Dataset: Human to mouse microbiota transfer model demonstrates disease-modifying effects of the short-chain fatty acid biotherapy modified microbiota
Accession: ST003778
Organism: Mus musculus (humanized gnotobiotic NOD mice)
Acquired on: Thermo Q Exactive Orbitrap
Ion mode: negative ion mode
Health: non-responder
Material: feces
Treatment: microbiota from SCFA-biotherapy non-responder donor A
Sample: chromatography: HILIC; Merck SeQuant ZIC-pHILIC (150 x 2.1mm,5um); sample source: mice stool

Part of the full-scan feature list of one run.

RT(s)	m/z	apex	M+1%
515	221.0122	9.6e5	-
515	333.0281	4.2e5	-
515	421.1314	3.4e5	-
515	333.1089	3.2e5	-
516	282.1457	3.2e5	-
516	315.1680	2.3e5	-
516	395.1571	2.2e5	-
516	350.1246	2.1e5	-
517	111.0198	1.6e6	-
517	267.1233	5.0e5	-
517	262.1190	4.1e5	-
517	290.0674	3.6e5	-
517	336.1682	3.4e5	-
517	239.0672	2.6e5	-
517	297.5628	2.4e5	-
517	410.1448	2.2e5	-
518	132.0664	1.3e6	-
518	128.0351	1.3e6	-
518	299.1242	7.3e5	-
518	272.1135	4.1e5	-
518	401.1073	3.8e5	-
518	247.0393	2.8e5	-
518	414.1404	2.8e5	-
518	164.0432	2.7e5	-
518	253.1191	2.3e5	-
518	215.0925	2.3e5	-
519	219.0873	3.8e5	-
519	257.0784	3.0e5	-
519	295.6088	2.8e5	-
519	345.1780	2.7e5	-
520	257.0665	1.9e6	-
520	139.0398	1.0e6	-
520	287.0923	8.5e5	-
520	238.0830	7.1e5	-
520	156.0300	5.8e5	-
520	198.0406	5.7e5	-
520	221.0929	5.2e5	-
520	367.1252	3.8e5	-
520	171.0775	3.3e5	-
520	129.0555	3.2e5	-
